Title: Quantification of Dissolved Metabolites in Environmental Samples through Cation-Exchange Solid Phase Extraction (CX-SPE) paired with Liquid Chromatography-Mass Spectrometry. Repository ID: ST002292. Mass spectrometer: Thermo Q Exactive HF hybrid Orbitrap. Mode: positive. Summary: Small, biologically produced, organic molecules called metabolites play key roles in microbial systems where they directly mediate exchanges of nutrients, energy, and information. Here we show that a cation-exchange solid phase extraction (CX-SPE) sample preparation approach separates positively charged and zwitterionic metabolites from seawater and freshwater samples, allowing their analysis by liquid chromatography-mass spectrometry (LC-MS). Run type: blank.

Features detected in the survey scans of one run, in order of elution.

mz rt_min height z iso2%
312.144 7.70 2.0e4 - -
214.126 7.72 8.4e4 - -
132.066 7.72 2.4e4 - -
289.176 7.72 2.3e4 - -
175.098 7.72 1.6e4 - -
615.263 7.73 9.6e4 - -
474.145 7.73 7.3e4 - -
286.249 7.73 4.5e4 - -
135.056 7.73 3.0e4 - -
250.942 7.73 2.9e4 - -
521.217 7.73 2.7e4 - -
216.124 7.73 2.6e4 - -
313.996 7.73 2.3e4 - -
134.071 7.73 2.2e4 - -
224.092 7.73 2.0e4 - -
394.190 7.73 1.9e4 - -
427.155 7.73 1.8e4 - -
113.060 7.73 1.8e4 - -
678.997 7.75 3.3e4 - -
243.134 7.75 2.3e4 - -
215.035 7.75 1.8e4 - -
112.062 7.75 1.7e4 - -
109.040 7.76 3.5e4 - -
191.018 7.76 1.8e4 - -
176.140 7.78 1.2e5 - -
140.034 7.78 9.7e4 - -
242.095 7.78 2.5e4 - -
149.060 7.78 2.1e4 - -
345.181 7.78 2.0e4 - -
308.197 7.78 1.7e4 - -
141.066 7.80 1.0e5 - -
127.050 7.80 6.4e4 - -
112.040 7.80 3.4e4 - -
101.108 7.80 2.6e4 - -
540.535 7.80 2.5e4 - -
124.100 7.80 2.2e4 - -
231.106 7.80 2.2e4 - -
67.030 7.80 1.9e4 - -
522.249 7.81 1.7e4 - -
223.977 7.83 3.3e4 - -
84.081 7.83 1.9e4 - -
217.107 7.83 1.9e4 - -
147.056 7.83 1.8e4 - -
82.946 7.83 1.6e4 - -
229.199 7.84 2.1e4 - -
202.108 7.84 1.8e4 - -
373.234 7.86 1.2e5 1 -
87.092 7.86 1.1e5 - -
142.123 7.86 2.3e4 - -
157.134 7.86 1.6e4 - -
431.287 7.87 1.4e5 - -
259.997 7.87 4.3e4 - -
250.107 7.87 4.3e4 - -
395.217 7.87 3.6e4 - -
182.081 7.87 3.6e4 - -
216.067 7.87 3.0e4 - -
397.398 7.87 2.4e4 - -
68.050 7.87 2.2e4 - -
113.084 7.87 2.0e4 - -
252.940 7.87 1.9e4 - -
101.116 7.87 1.8e4 - -
143.155 7.87 1.7e4 - -
218.970 7.89 1.3e5 - -
430.058 7.89 1.1e5 - -
257.153 7.89 9.7e4 - -
208.133 7.89 4.1e4 - -
183.966 7.89 2.4e4 - -
369.102 7.89 2.2e4 - -
227.049 7.89 2.1e4 - -
91.042 7.89 2.0e4 - -
198.112 7.89 1.8e4 - -
118.069 7.89 1.6e4 - -
648.700 7.91 2.0e4 - -
156.991 7.91 1.9e4 - -
262.144 7.91 1.7e4 - -
641.146 7.92 8.3e4 1 -
412.390 7.92 7.9e4 - -
235.108 7.92 2.6e4 - -
410.375 7.92 2.1e4 - -
543.156 7.94 6.1e4 - -
155.054 7.94 3.5e4 - -
411.261 7.94 3.1e4 - -
302.306 7.94 2.6e4 - -
272.152 7.94 2.2e4 - -
506.206 7.94 2.2e4 - -
163.087 7.94 2.1e4 - -
132.056 7.94 1.9e4 - -
315.218 7.94 1.9e4 - -
578.275 7.95 1.5e5 - -
153.102 7.95 2.2e4 - -
171.040 7.95 2.2e4 - -
352.260 7.95 1.9e4 - -
488.017 7.95 1.9e4 - -
437.611 7.97 4.2e4 - -
166.108 7.97 3.3e4 - -
216.124 7.97 2.3e4 - -
220.133 7.97 1.9e4 - -
385.197 7.98 5.0e4 - -
167.082 7.98 2.3e4 - -
115.051 7.98 2.2e4 - -
149.014 7.98 2.1e4 - -
84.045 7.98 2.0e4 - -
350.612 7.98 1.9e4 - -
240.123 7.98 1.5e4 - -
216.096 8.00 2.4e4 - -
170.081 8.00 2.2e4 - -
153.074 8.00 1.5e4 - -
226.211 8.01 2.8e4 - -
173.071 8.01 2.1e4 - -
94.053 8.01 1.9e4 - -
492.238 8.01 1.9e4 - -
174.055 8.01 1.5e4 - -
126.055 8.03 2.7e4 - -
81.071 8.03 2.1e4 - -
140.959 8.03 1.8e4 - -
98.097 8.05 7.4e4 - -
215.110 8.05 2.5e4 - -
198.112 8.05 1.7e4 - -
175.098 8.05 1.6e4 - -
233.121 8.06 3.2e4 - -
100.051 8.06 3.0e4 - -
614.249 8.06 1.9e4 - -
462.143 8.06 1.9e4 - -
232.137 8.08 3.3e4 - -
107.071 8.08 2.6e4 - -
579.688 8.08 2.5e4 - -
217.089 8.08 2.2e4 - -
279.160 8.08 2.2e4 - -
154.087 8.08 2.1e4 - -
88.022 8.08 2.0e4 - -
312.145 8.08 1.9e4 - -
100.040 8.08 1.8e4 - -
180.113 8.08 1.5e4 - -
456.156 8.09 2.8e4 - -
326.160 8.09 2.0e4 - -
120.081 8.09 2.0e4 - -
422.203 8.09 1.9e4 - -
127.062 8.09 1.7e4 - -
141.034 8.11 2.5e4 - -
134.071 8.11 1.9e4 - -
406.057 8.11 1.7e4 - -
207.124 8.11 1.6e4 - -
421.049 8.12 2.1e4 - -
224.092 8.12 2.0e4 - -
190.050 8.14 8.1e4 - -
193.095 8.14 6.2e4 - -
430.022 8.14 2.0e4 - -
227.175 8.14 1.8e4 - -
230.150 8.14 1.6e4 - -
91.042 8.14 1.6e4 - -
570.677 8.16 3.1e4 - -
189.074 8.16 1.9e4 - -
98.985 8.17 2.1e4 - -
102.055 8.17 2.0e4 - -
217.107 8.19 1.6e4 - -
485.100 8.20 4.1e4 - -
696.188 8.20 3.8e4 - -
170.118 8.20 2.6e4 - -
313.143 8.20 2.2e4 - -
82.053 8.20 1.9e4 - -
463.118 8.20 1.9e4 - -
151.050 8.20 1.8e4 - -
191.018 8.20 1.7e4 - -
346.154 8.22 2.4e4 - -
140.057 8.22 2.0e4 - -
506.206 8.22 1.9e4 - -
141.102 8.22 1.9e4 - -
261.121 8.22 1.6e4 - -
242.223 8.23 2.8e4 - -
117.103 8.23 2.4e4 - -
176.140 8.23 2.3e4 - -
178.987 8.23 2.1e4 - -
218.936 8.23 2.1e4 - -
102.067 8.23 2.0e4 - -
113.084 8.23 1.7e4 - -
200.165 8.23 1.6e4 - -
154.086 8.23 1.6e4 - -
235.914 8.23 1.6e4 - -
350.612 8.23 1.5e4 - -
232.045 8.25 8.8e4 - -
441.137 8.25 7.7e4 - -
274.012 8.25 3.4e4 - -
616.265 8.25 3.3e4 - -
271.075 8.25 2.3e4 - -
466.991 8.25 2.1e4 - -
142.123 8.27 2.5e4 - -
179.065 8.27 2.2e4 - -
67.030 8.27 2.0e4 - -
167.118 8.27 1.9e4 - -
216.096 8.28 3.0e4 - -
551.211 8.28 2.5e4 - -
188.129 8.28 2.0e4 - -
113.046 8.28 1.6e4 - -
112.062 8.30 3.5e4 - -
140.071 8.30 2.1e4 - -
108.081 8.30 2.0e4 - -
143.154 8.30 2.0e4 - -
164.107 8.30 1.8e4 - -
252.123 8.30 1.7e4 - -
101.116 8.30 1.7e4 - -
138.055 8.31 1.3e5 - -
474.646 8.31 2.2e4 - -
115.095 8.31 1.8e4 - -
463.136 8.31 1.8e4 - -
189.074 8.33 2.0e4 - -
158.097 8.33 1.6e4 - -
109.102 8.34 1.8e4 - -
243.134 8.34 1.7e4 - -
379.673 8.34 1.6e4 - -
207.124 8.34 1.6e4 - -
678.997 8.36 1.8e4 - -
157.061 8.38 2.9e4 - -
409.005 8.38 2.9e4 - -
112.040 8.38 2.4e4 - -
84.045 8.38 2.3e4 - -
391.190 8.38 2.2e4 - -
244.134 8.38 2.1e4 - -
318.301 8.38 1.9e4 - -
153.102 8.38 1.7e4 - -
422.203 8.38 1.6e4 - -
579.688 8.39 2.9e4 - -
84.081 8.39 2.7e4 - -
372.962 8.39 2.5e4 - -
114.055 8.39 2.3e4 - -
132.056 8.39 2.3e4 - -
368.601 8.41 3.3e4 - -
551.211 8.41 2.4e4 - -
121.040 8.41 1.8e4 - -
195.076 8.41 1.8e4 - -
154.050 8.42 3.1e4 - -
492.238 8.42 2.5e4 - -
136.076 8.42 1.8e4 - -
126.055 8.42 1.7e4 - -
233.915 8.44 2.4e4 - -
714.211 8.44 2.4e4 - -
121.029 8.44 1.9e4 - -
212.256 8.44 1.8e4 - -
315.301 8.44 1.8e4 - -
146.118 8.44 1.8e4 - -
153.027 8.45 3.1e4 - -
350.612 8.45 2.6e4 - -
185.129 8.45 1.8e4 - -
235.914 8.45 1.7e4 - -
82.946 8.49 1.9e4 - -
103.956 8.49 1.9e4 - -
379.592 8.49 1.7e4 - -
105.045 8.50 1.1e5 - -
195.121 8.50 8.7e4 - -
135.044 8.50 2.8e4 - -
129.139 8.50 2.0e4 - -
150.113 8.50 1.9e4 - -
131.045 8.52 3.5e4 - -
158.081 8.52 3.1e4 - -
251.223 8.52 2.8e4 - -
174.113 8.52 2.6e4 - -
466.991 8.52 2.2e4 - -
512.504 8.52 1.5e4 - -
117.066 8.53 1.5e5 - -
166.098 8.53 1.4e5 - -
190.108 8.53 1.4e5 - -
154.134 8.53 1.4e5 - -
117.103 8.53 1.4e5 - -
145.097 8.53 1.3e5 - -
141.102 8.53 1.3e5 - -
131.082 8.53 1.2e5 - -
152.082 8.53 1.2e5 - -
139.087 8.53 1.2e5 - -
84.056 8.53 1.2e5 - -
148.087 8.53 1.2e5 - -
149.082 8.53 1.1e5 - -
143.118 8.53 1.1e5 - -
123.092 8.53 1.1e5 - -
114.067 8.53 1.1e5 - -
170.129 8.53 1.0e5 - -
182.129 8.53 1.0e5 - -
175.098 8.53 9.9e4 - -
170.093 8.53 9.7e4 - -
202.109 8.53 8.8e4 - -
138.066 8.53 8.7e4 - -
172.108 8.53 8.6e4 - -
184.108 8.53 8.4e4 - -
144.077 8.53 7.9e4 - -
141.114 8.53 7.6e4 - -
134.071 8.53 7.1e4 - -
216.124 8.53 6.7e4 - -
108.056 8.53 6.7e4 - -
384.222 8.53 6.2e4 - -
137.108 8.53 6.0e4 - -
232.119 8.53 6.0e4 - -
160.108 8.53 5.5e4 - -
176.093 8.53 5.2e4 - -
155.082 8.53 5.0e4 - -
243.135 8.53 4.0e4 - -
159.113 8.53 4.0e4 - -
198.149 8.53 3.0e4 - -
152.071 8.53 3.0e4 - -
180.109 8.53 2.9e4 - -
68.050 8.53 2.8e4 - -
298.177 8.53 2.7e4 - -
275.278 8.53 2.7e4 - -
244.118 8.53 2.7e4 - -
161.092 8.53 2.5e4 - -
202.180 8.53 2.4e4 - -
137.071 8.55 3.3e4 - -
303.126 8.55 3.2e4 - -
146.081 8.55 2.5e4 - -
429.279 8.55 1.5e4 - -
167.093 8.56 1.1e5 - -
178.123 8.56 5.8e4 - -
121.076 8.56 4.2e4 - -
110.080 8.56 2.8e4 - -
67.030 8.56 1.8e4 - -
153.077 8.58 4.9e4 - -
403.234 8.58 4.4e4 - -
411.261 8.58 3.7e4 - -
120.056 8.58 3.3e4 - -
98.985 8.58 3.3e4 - -
154.087 8.58 2.3e4 - -
227.175 8.58 2.2e4 - -
164.107 8.58 2.0e4 - -
156.102 8.58 2.0e4 - -
140.034 8.59 2.4e4 - -
252.123 8.59 1.5e4 - -
197.040 8.61 1.5e5 - -
227.767 8.61 2.1e4 - -
140.071 8.61 1.9e4 - -
148.097 8.63 1.1e5 - -
222.113 8.63 6.8e4 - -
337.983 8.63 4.3e4 - -
132.066 8.63 3.6e4 - -
124.898 8.63 3.5e4 - -
269.035 8.63 2.9e4 - -
104.107 8.63 2.4e4 - -
220.133 8.63 2.3e4 - -
235.108 8.63 1.7e4 - -
335.986 8.64 4.6e4 - -
126.896 8.64 3.1e4 - -
73.066 8.64 1.9e4 - -
289.176 8.64 1.8e4 - -
335.159 8.64 1.8e4 - -
549.071 8.66 3.9e4 - -
497.119 8.66 3.5e4 - -
547.074 8.66 3.3e4 - -
219.113 8.66 2.9e4 - -
279.159 8.66 1.9e4 - -
181.170 8.66 1.8e4 - -
496.119 8.67 2.5e4 - -
128.071 8.67 2.2e4 - -
551.709 8.67 2.0e4 - -
336.147 8.67 2.0e4 - -
93.035 8.67 1.9e4 - -
102.055 8.67 1.9e4 - -
162.113 8.69 8.9e4 - -
407.050 8.69 2.1e4 - -
76.076 8.69 1.9e4 - -
144.102 8.71 4.5e4 - -
214.015 8.71 2.3e4 - -
492.238 8.71 2.3e4 - -
143.154 8.71 2.1e4 - -
97.065 8.71 1.6e4 - -
105.045 8.72 9.7e4 - -
474.646 8.72 2.7e4 - -
229.199 8.72 2.3e4 - -
176.140 8.72 2.0e4 - -
113.046 8.72 1.9e4 - -
152.057 8.74 6.5e4 - -
236.149 8.75 1.4e5 - -
174.039 8.75 3.1e4 - -
166.050 8.75 2.2e4 - -
438.179 8.75 2.0e4 - -
105.034 8.75 1.5e4 - -
461.139 8.77 1.3e5 - -
448.165 8.77 3.1e4 - -
131.163 8.77 2.5e4 - -
379.592 8.77 2.2e4 - -
253.059 8.77 2.2e4 - -
561.083 8.77 2.0e4 - -
136.971 8.77 1.6e4 - -
217.107 8.77 1.6e4 - -
579.688 8.79 4.0e4 - -
173.092 8.79 2.6e4 - -
171.077 8.79 2.3e4 - -
427.155 8.79 2.1e4 - -
82.049 8.79 1.7e4 - -
140.057 8.79 1.7e4 - -
146.081 8.80 1.5e4 - -
281.150 8.82 2.2e4 - -
170.129 8.82 1.8e4 - -
170.093 8.82 1.8e4 - -
132.056 8.83 2.0e4 - -
234.918 8.83 1.8e4 - -
158.118 8.85 8.2e4 - -
251.055 8.85 7.9e4 - -
379.172 8.85 4.1e4 - -
97.065 8.85 1.9e4 - -
475.705 8.85 1.7e4 - -
333.169 8.87 6.8e4 - -
350.612 8.87 2.7e4 - -
141.139 8.87 2.0e4 - -
352.260 8.87 2.0e4 - -
